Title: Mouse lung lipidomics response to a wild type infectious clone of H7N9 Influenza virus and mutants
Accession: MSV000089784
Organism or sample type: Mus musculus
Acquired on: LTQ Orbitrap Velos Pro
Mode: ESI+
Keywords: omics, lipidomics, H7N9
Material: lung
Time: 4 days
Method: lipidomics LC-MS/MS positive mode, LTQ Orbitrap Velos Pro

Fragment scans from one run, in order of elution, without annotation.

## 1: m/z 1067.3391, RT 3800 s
strong (>30%): 1012.6799 1050.0775 1050.9434
medium (5-30%): 758.5441 837.7473 1007.9346 1008.8606 1011.7418 1032.7996 1051.6244

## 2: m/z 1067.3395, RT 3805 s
strong (>30%): 757.6917 759.5575 785.6146 836.8236 1011.7517 1049.0143 1049.9823
medium (5-30%): 417.3110 982.2050 1007.2468

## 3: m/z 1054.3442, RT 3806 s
strong (>30%): 355.2519 978.3654 1037.0658 1038.0197
medium (5-30%): 813.1345 835.8279 839.8259 994.2058 995.9531 997.2550

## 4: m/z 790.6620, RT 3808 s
strong (>30%): 183.9850 605.5894
medium (5-30%): 184.9790 649.5468 772.7343
weak (<5%): 185.9697 666.7527 747.4918

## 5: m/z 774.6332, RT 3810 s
strong (>30%): 183.9799 633.6331
medium (5-30%): 390.2650 650.6105 731.6382 756.7150
weak (<5%): 184.8338 385.2577 756.0885

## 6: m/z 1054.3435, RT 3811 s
strong (>30%): 994.2061 1035.9812 1037.0089
medium (5-30%): 355.0356 837.7500 838.7291 969.7671 977.4720 995.2247 996.2139

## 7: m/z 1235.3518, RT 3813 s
strong (>30%): 1059.7356 1176.7842 1187.4966 1192.2109 1218.4523
medium (5-30%): 304.1049 477.8973 753.7151 837.7278 1179.8210

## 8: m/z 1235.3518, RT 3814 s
strong (>30%): 342.2472 501.3233 607.3692 643.3643 887.2490 938.2654 1020.6797 1186.4194 1200.5334 1218.7955

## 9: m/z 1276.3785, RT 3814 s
strong (>30%): 479.4027 576.5736 942.0332 1014.9680 1175.2841 1224.4043 1259.1628 1260.2682 1268.7441
medium (5-30%): 573.9047

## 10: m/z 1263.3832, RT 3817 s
strong (>30%): 341.1117 355.1426 429.2047 430.2005 431.2758 1187.4252 1201.5127
medium (5-30%): 281.2013 357.0598 371.1048

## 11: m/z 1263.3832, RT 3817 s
strong (>30%): 355.0594 356.0964 429.1907 430.0422 504.1776 1186.3959 1200.0936 1245.7477
medium (5-30%): 281.0639 503.1909

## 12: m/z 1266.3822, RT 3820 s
strong (>30%): 326.9038 355.1147 357.1449 429.3237 430.0496 448.1628 504.0255 1098.2911 1234.6439 1248.1937

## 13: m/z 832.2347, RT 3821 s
strong (>30%): 149.0441 221.0831 225.0417 239.0936 281.0498 285.0081 299.0603 344.9745 355.0681 359.0268

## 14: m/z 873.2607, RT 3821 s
strong (>30%): 184.0720
medium (5-30%): 146.9808 274.9683 599.4949 689.5764 731.5790
weak (<5%): 164.0066 732.5879 813.5750 814.5831

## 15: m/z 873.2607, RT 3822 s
strong (>30%): 599.5804 813.6786 814.6987 854.8954
medium (5-30%): 184.0869 687.7928 731.7299 812.7096 830.7177 855.7640

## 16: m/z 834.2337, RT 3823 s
strong (>30%): 149.0441 184.0723 221.0831 281.0497 285.0082 299.0603 355.0680 356.0684 357.0660
medium (5-30%): 225.0417

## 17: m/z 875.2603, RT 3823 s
strong (>30%): 733.7634 734.6423 831.6067 832.7021
medium (5-30%): 601.6356 690.6584 735.4462 751.7482 815.7155 857.7214

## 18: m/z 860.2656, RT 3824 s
strong (>30%): 674.6307 675.7351 772.5878 773.6904 800.6831 801.6854 803.4011 804.4565 841.8556 842.7589

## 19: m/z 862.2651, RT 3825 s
strong (>30%): 677.6694 802.6407 803.6263
medium (5-30%): 655.6628 676.6609 764.7108 775.6580 805.0920 806.4384 844.8309

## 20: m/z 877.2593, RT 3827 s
strong (>30%): 735.6991 736.7225 833.6956
medium (5-30%): 184.0397 795.9917 813.8267 817.7643 831.0414 858.8662 859.7313

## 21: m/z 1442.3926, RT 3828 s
strong (>30%): 851.4712 853.7754 975.9468 1157.3499 1282.0548 1352.5583 1370.2242 1412.2728 1424.3910 1425.1244

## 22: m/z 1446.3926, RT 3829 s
strong (>30%): 847.6194 873.4598
medium (5-30%): 573.7917 599.5356 711.5464 855.6753 1146.4423 1304.9755 1343.3052 1387.1183

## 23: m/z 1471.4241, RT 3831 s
strong (>30%): 599.7280 853.4308 854.6787 871.5245 895.6566 896.5469 898.6505
medium (5-30%): 736.6730 869.4351 878.5234

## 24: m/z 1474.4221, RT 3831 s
strong (>30%): 601.6349 873.5106 875.6035
medium (5-30%): 599.6686 874.9172 901.5483
weak (<5%): 847.6643 855.5425 857.5844 876.3937

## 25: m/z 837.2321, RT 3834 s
strong (>30%): 777.6765 778.6617
medium (5-30%): 355.0811 356.0653 357.0719 358.0355 359.0645 651.6046 652.5989 776.7103

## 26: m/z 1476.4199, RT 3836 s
strong (>30%): 601.6670 873.6854 874.6252 875.6237 876.6633 877.6368
medium (5-30%): 599.7593 600.6409 602.6757 603.5115

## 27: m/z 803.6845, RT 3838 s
strong (>30%): 183.9925
medium (5-30%): 184.9892 185.9941 662.6603 747.3284 759.5063 760.6194 784.7662 785.7512
weak (<5%): 744.6719

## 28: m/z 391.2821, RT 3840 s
strong (>30%): 113.0598 148.9065 279.0756
medium (5-30%): 166.9376 260.9875 373.2169
weak (<5%): 233.0494

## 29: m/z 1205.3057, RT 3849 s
strong (>30%): 341.1664 356.1107 429.1041 430.1832 431.2249 519.2008 1170.9067 1188.0635
medium (5-30%): 974.7606 983.8862

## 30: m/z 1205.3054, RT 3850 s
strong (>30%): 326.2069 341.9935 355.0781 911.0018 1065.1532 1110.8259 1172.0795 1187.2869
medium (5-30%): 372.2066 1091.2507

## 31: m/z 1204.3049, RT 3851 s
strong (>30%): 371.0820 429.1692 445.1690 1144.1976 1186.1796 1187.0125
medium (5-30%): 341.0850 953.7637 1032.1534 1053.2820

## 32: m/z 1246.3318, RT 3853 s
strong (>30%): 1054.1031 1071.0609 1187.3594 1187.9895 1229.2164 1229.9521
medium (5-30%): 973.9871 1106.0681 1184.2235 1212.6492

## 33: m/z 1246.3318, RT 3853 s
strong (>30%): 1228.2042
medium (5-30%): 611.2438 888.8790 935.0349 1014.2532 1063.8625 1137.1672 1186.1587 1189.6262 1214.1465

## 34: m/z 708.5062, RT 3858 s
strong (>30%): 495.2630 551.3249 607.3874
medium (5-30%): 184.0721 439.2000 663.4492
weak (<5%): 185.0758

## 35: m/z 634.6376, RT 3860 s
strong (>30%): 264.2674 265.2706
medium (5-30%): 252.2672 253.2706 266.2739 268.2986 282.2778 283.2810 284.2840 616.6340

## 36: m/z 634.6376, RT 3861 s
strong (>30%): 264.3121 265.2784 615.7493 616.6802
medium (5-30%): 266.2363 282.2836 283.2934 603.7634 604.7542
weak (<5%): 369.4488

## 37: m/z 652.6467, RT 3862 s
strong (>30%): 634.6749
medium (5-30%): 311.2820 589.5624 607.6156 635.5557
weak (<5%): 297.3366 616.6602

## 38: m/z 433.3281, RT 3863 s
strong (>30%): 127.0382 141.0362 275.1041 289.0450 320.8755 322.8931
medium (5-30%): 85.0990 293.1110 307.1400 415.3097

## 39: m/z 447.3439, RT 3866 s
strong (>30%): 141.0731 289.1071 307.1643
medium (5-30%): 85.0914 99.1122 149.0417
weak (<5%): 431.1158

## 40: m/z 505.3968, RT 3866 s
strong (>30%): 460.3446 487.4809
medium (5-30%): 179.0854 283.0504 445.3888 447.3036 459.4047 486.7072 488.3903 497.1393

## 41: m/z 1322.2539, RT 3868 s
strong (>30%): 672.6606
medium (5-30%): 1262.2515 1304.2804
weak (<5%): 632.8046 673.6068 957.0499 1014.8942 1015.7224 1071.9098 1147.1573

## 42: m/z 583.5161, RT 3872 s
strong (>30%): 267.2051 285.3427 520.5067 523.5204 565.5917 566.6185
medium (5-30%): 323.3527 327.3660 351.2683 538.5233

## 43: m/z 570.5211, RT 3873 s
strong (>30%): 507.3704 552.4330 553.4527
medium (5-30%): 311.2730 371.2794 489.4293 510.5578 512.3502 524.5634 525.4658

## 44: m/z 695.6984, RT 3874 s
strong (>30%): 439.3579 571.5175 597.5588 650.4928 677.6461
medium (5-30%): 438.4600 632.6380 639.4979 660.7125 678.6586

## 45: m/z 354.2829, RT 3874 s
strong (>30%): 103.0599 175.0052 337.2194
medium (5-30%): 336.3650
weak (<5%): 309.2307

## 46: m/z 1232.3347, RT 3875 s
strong (>30%): 1115.9614 1173.2866 1175.0995 1215.0834 1216.3088
medium (5-30%): 693.8658 826.1101 1049.0344 1058.8868 1174.4158

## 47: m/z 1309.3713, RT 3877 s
strong (>30%): 1261.4672
medium (5-30%): 429.3077 865.9690 980.0861 981.9409 1169.0912 1193.2377 1250.7281 1274.5752 1292.6985

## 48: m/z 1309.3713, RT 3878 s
strong (>30%): 1259.8275 1260.6108 1274.4050
medium (5-30%): 356.1642 578.4074 697.6304 1248.3658 1273.6448 1291.3895 1292.4235

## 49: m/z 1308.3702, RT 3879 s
strong (>30%): 1259.1376
medium (5-30%): 355.1083 429.0791 503.1612 507.2881 1042.0626 1218.1647 1222.6079 1273.3795 1290.2628

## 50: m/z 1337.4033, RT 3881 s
strong (>30%): 355.1327 429.1843 430.1644 431.5057
medium (5-30%): 356.1768 503.1717 505.2900 892.0728 1023.6287 1261.3962

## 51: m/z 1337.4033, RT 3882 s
strong (>30%): 355.0595 356.1279 429.1140 429.9784 503.1020 503.9819 1274.5532
medium (5-30%): 341.0610 890.2131 1242.7676

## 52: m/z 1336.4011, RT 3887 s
strong (>30%): 355.0754 429.0531 445.0986 503.1224
medium (5-30%): 281.1297 415.1693 577.2246 1259.3705 1273.5872 1318.3571

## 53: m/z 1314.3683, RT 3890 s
strong (>30%): 431.1550 864.7729 946.5562 967.8878 1040.0416 1248.3818 1254.1985 1265.2660 1266.9716 1297.2216

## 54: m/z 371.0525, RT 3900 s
strong (>30%): 329.0385 355.0743
medium (5-30%): 128.9763 147.0081 195.0061 241.1116 259.1167 295.0535 311.1626 353.1318

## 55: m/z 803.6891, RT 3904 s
strong (>30%): 183.9994
medium (5-30%): 184.9967 662.6368 760.6531 784.7839 785.7295
weak (<5%): 186.0162 759.6082

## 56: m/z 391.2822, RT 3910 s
strong (>30%): 113.1132 148.9935 279.1319
medium (5-30%): 167.0275 261.0495 373.3584
weak (<5%): 233.1258 251.1674

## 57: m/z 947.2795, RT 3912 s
strong (>30%): 785.6707 862.7357 865.7671 883.9763 887.8807 928.9332 929.7765
medium (5-30%): 587.4781 691.7000 887.1631

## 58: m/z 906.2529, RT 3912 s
strong (>30%): 149.0441 221.0831 225.0416 281.0498 285.0081 299.0602 341.0162 355.0680 359.0267 429.0866

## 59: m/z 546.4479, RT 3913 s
strong (>30%): 447.3060 529.3635
medium (5-30%): 528.4741
weak (<5%): 276.2756 289.1424 483.3386 488.3925 501.3416 511.5489 527.7496

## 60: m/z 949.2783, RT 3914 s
strong (>30%): 786.3625 837.6260 838.7946 864.9858 913.6897 930.9583 931.8998
medium (5-30%): 876.8939 889.3470 891.4174

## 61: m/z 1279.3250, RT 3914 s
strong (>30%): 325.9964 341.0764 343.0803 371.1690 373.1896 429.0804 431.1341 1244.4088 1262.1287 1263.1349

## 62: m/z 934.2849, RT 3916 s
strong (>30%): 578.6141 632.7793 633.5267 852.9962 871.1254 871.8536 874.7218 888.7913 915.9783 917.0018

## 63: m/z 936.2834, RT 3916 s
strong (>30%): 305.9899 917.7625 918.6758
medium (5-30%): 653.7055 676.7191 684.5062 835.7291 859.8158 864.8979 878.2410

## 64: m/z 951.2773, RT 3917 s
strong (>30%): 530.2598 539.4886 717.7798 863.5880 893.6328 918.7120 919.8467 933.0736 934.0520
medium (5-30%): 239.0674

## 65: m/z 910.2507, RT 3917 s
strong (>30%): 149.0440 221.0828 225.0416 299.0602 343.0137 355.0677 356.0682 357.0658 359.0279 361.0238

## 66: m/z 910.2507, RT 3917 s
strong (>30%): 357.0473 429.0876 430.0841 431.0978 432.0765 433.0644
medium (5-30%): 343.0239 355.0679 356.0487 358.0315

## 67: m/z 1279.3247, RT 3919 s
strong (>30%): 355.0559 371.1619 429.1361 445.2897 1261.1271
medium (5-30%): 341.0396 503.1457 993.0652 1179.7456 1249.0428

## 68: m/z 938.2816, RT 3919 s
strong (>30%): 305.9250 877.7482 878.7021 919.8000 920.8014
medium (5-30%): 307.0524 639.4648 653.5892 819.7321 879.6569

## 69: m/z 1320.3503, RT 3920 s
strong (>30%): 698.5590 753.4652 790.7545 1189.5123 1193.4449 1236.0364 1261.9939 1288.1526 1303.5194 1304.6405

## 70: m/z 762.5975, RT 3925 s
strong (>30%): 184.0040
medium (5-30%): 463.3857 465.3918 491.4379 573.5425 577.5220 601.5060 663.4518 745.6833
weak (<5%): 621.6034

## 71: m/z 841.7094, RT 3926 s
strong (>30%): 183.9911 656.6165 781.6790 823.7935
medium (5-30%): 655.7781 657.5523 756.5702 780.6664 782.6697 822.9088

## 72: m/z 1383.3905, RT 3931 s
strong (>30%): 1281.4763 1325.8901 1366.3672
medium (5-30%): 582.5933

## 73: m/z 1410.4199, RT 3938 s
strong (>30%): 1410.4260
medium (5-30%): 837.7993 988.8290 1150.1616 1188.2390 1291.2418 1352.5120 1390.4290 1392.0216 1392.6362

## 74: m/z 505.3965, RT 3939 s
strong (>30%): 281.1650 283.0429 417.1732 460.3562 487.4519
medium (5-30%): 282.1342 442.4187 445.4140 447.3082 488.3286

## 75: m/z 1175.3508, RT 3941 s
strong (>30%): 237.0779
medium (5-30%): 163.0598 223.0622 238.0784 239.0744 311.0960
weak (<5%): 149.0440 225.0416 312.0939

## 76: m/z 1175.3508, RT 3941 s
strong (>30%): 237.0777
medium (5-30%): 223.0621 238.0783
weak (<5%): 149.0439 163.0592 224.0624 225.0421 281.0490 299.0606 311.0963

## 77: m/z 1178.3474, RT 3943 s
strong (>30%): 237.0777 238.0782 239.0748
medium (5-30%): 223.0625
weak (<5%): 163.0601 207.0347 225.0443 240.0767 311.0979 312.0983

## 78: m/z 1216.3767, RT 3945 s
strong (>30%): 805.5269 837.8579 864.8538 1076.0433 1104.2803 1118.6807 1132.2202 1157.2311 1159.6381 1199.2494

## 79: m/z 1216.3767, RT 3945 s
strong (>30%): 960.9622 1156.3711 1198.3323
medium (5-30%): 808.1113 823.6824 965.2797 994.4344 1084.2983 1140.6223 1199.1439

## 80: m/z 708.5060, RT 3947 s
strong (>30%): 495.2630 551.3249
medium (5-30%): 184.0721 439.2005 607.3872
weak (<5%): 185.0759 383.1383

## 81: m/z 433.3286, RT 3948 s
strong (>30%): 127.0790 141.0644 275.0951 289.1189 293.1577 320.9568 322.9354
medium (5-30%): 148.9816 307.1785 415.3685

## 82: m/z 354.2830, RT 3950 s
strong (>30%): 103.1033 175.0529 337.2814

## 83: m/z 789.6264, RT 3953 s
strong (>30%): 183.9732
medium (5-30%): 184.9795 604.5885 648.7628 771.7511 772.7365
weak (<5%): 186.0498 574.5955 602.5422 770.8212

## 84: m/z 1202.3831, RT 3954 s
strong (>30%): 837.8884 838.7706 1126.4490 1143.3287 1185.0459 1186.0269
medium (5-30%): 979.9553 1040.8660 1080.3270 1159.3955

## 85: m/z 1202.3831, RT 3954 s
strong (>30%): 837.7683 838.8252 886.0613 1121.5481 1125.3917 1139.3802 1142.3055 1143.1550 1184.2084 1185.1859

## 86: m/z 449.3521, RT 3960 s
strong (>30%): 141.0421 142.1071 289.1747 290.1226 291.1169 309.1570 431.3912
medium (5-30%): 85.0864 99.0468 308.1882

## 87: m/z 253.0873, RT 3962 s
strong (>30%): 195.0946 210.9635 235.2400
medium (5-30%): 123.0827 169.0460 193.0635 197.0042 207.2425 217.1302
weak (<5%): 151.1722

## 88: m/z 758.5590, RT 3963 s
strong (>30%): 184.0248 392.3105 698.6046 699.5710
medium (5-30%): 281.0158 364.2958 367.3351 420.3602 503.1007 740.7056

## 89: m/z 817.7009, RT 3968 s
strong (>30%): 183.9663
medium (5-30%): 184.9931 798.7579 799.7504
weak (<5%): 186.1152

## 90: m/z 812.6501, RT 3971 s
strong (>30%): 627.5586
medium (5-30%): 184.0122 752.6364 753.6254 794.7731 795.7319
weak (<5%): 207.9357 605.7015 725.5752 754.7552

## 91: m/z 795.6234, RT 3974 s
strong (>30%): 197.0257 763.7144 777.7295
medium (5-30%): 585.6298 599.6097 645.6213 654.6194 685.6472 713.6069 764.6971

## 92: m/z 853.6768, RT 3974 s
strong (>30%): 712.7146 794.7007
medium (5-30%): 184.0631 670.7328 711.8290 795.9341 809.6222 810.7697 835.8333
weak (<5%): 834.9663

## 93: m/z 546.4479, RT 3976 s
strong (>30%): 447.3170 529.3665
medium (5-30%): 527.8329 528.4949
weak (<5%): 449.4814 465.2372 483.2645 487.4170 501.3929 511.4323

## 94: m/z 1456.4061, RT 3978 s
strong (>30%): 622.5381 839.8949 851.2383 853.5837 878.6624 1203.9144 1382.4280 1414.6222 1438.3555 1439.1886

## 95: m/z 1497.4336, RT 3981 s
strong (>30%): 877.5604 878.5635 880.6787 895.6040 896.5676 897.6654 898.5944
medium (5-30%): 762.7317 879.6805 1216.0522

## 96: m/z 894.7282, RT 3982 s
strong (>30%): 184.0356 593.5788 709.7750 809.8307 836.8323 876.8662
medium (5-30%): 592.6687 639.6033 835.8469 877.9006

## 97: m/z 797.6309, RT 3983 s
strong (>30%): 184.0721 197.0795 797.6300
medium (5-30%): 198.0828 264.2671
weak (<5%): 109.1008 124.9989 196.0715 427.0596 614.6172

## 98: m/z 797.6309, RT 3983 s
strong (>30%): 183.9675 196.9690 614.7101 656.6395 737.6488 738.6456 765.6908 779.7378
medium (5-30%): 198.0045 764.6047

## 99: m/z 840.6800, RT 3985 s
strong (>30%): 183.9824 656.6236 781.6974 796.7773
medium (5-30%): 197.0223 756.6147 780.6891 782.6832 823.8335 824.7615

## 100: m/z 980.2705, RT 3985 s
strong (>30%): 149.0440 221.0829 225.0415 239.0933 281.0495 299.0600 341.0159 355.0677 359.0263 415.0343

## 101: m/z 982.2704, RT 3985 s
strong (>30%): 149.0439 221.0828 225.0417 239.0934 281.0495 299.0600 341.0158 355.0675 359.0264 415.0348

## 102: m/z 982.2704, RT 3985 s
strong (>30%): 281.0016 282.0092 340.9770 355.0234 429.0883 430.1006 431.0814 503.1158 504.0967 505.1283

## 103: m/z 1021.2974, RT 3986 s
strong (>30%): 1002.9281 1003.9557
medium (5-30%): 661.0305 693.5952 717.5865 719.5956 839.8971 945.7720 961.0537 961.8809

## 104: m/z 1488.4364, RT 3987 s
strong (>30%): 754.3740 879.2667 911.6121 1390.2924
medium (5-30%): 684.5552

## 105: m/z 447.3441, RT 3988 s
strong (>30%): 141.0754 289.0782
medium (5-30%): 85.0934 99.1152 307.1726
weak (<5%): 148.9784 289.6862 431.1565

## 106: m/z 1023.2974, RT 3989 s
strong (>30%): 655.6996 728.4641 819.8629 850.0388 896.1365 1005.4105 1006.0498 1008.5839
medium (5-30%): 935.8368 942.0519

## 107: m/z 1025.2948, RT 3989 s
strong (>30%): 837.8247 863.7135 982.0853 1007.0492 1007.8158
medium (5-30%): 838.9254 862.6438 965.0503 965.9756 989.1204

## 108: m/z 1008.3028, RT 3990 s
strong (>30%): 921.9640 990.9360 992.0184
medium (5-30%): 430.2627 875.1528 886.9236 892.8854 949.8905 951.0571 973.9813

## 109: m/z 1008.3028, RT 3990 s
strong (>30%): 429.1984 503.2233 990.0310 991.1062
medium (5-30%): 703.7699 751.8831 806.6952 887.1356 950.9440 963.5416

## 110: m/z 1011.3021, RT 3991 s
strong (>30%): 952.1737 993.1257 994.1190
medium (5-30%): 691.8608 815.5382 838.9369 949.1094 953.0562 956.1831 966.2334

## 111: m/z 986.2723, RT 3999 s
strong (>30%): 281.0502 282.0569 283.0397 357.0710 431.1155 432.1172 433.1541 505.1908 506.1661 507.1512

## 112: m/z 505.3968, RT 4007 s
strong (>30%): 283.0507 487.4377
medium (5-30%): 281.0912 282.1544 431.4036 445.3979 447.2713 460.2656 469.5217 488.3755

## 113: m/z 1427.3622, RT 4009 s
strong (>30%): 851.7206
medium (5-30%): 577.4869 803.7421 833.6617 852.6283 1380.4750
weak (<5%): 849.3767 850.8049 868.9423 877.6333

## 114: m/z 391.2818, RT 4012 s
strong (>30%): 113.0676 148.9817 279.1196
medium (5-30%): 166.9891 261.0069 373.3884
weak (<5%): 289.1845

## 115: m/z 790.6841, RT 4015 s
strong (>30%): 184.0722
medium (5-30%): 95.0851 185.0760 491.4067 493.4220 519.4376 545.4531 601.5154
weak (<5%): 109.1007 517.4218

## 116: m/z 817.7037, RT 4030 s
strong (>30%): 184.0676
medium (5-30%): 185.0394 798.7864 799.7911 800.7494
weak (<5%): 186.0109 520.5641 521.5269 522.5275 572.5705

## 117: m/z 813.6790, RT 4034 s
strong (>30%): 183.9775
medium (5-30%): 628.6585 753.6827 795.8256
weak (<5%): 627.4768 754.7119

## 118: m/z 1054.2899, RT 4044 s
strong (>30%): 149.0440 221.0829 225.0415 239.0934 281.0496 285.0081 299.0601 341.0159 355.0677 359.0265
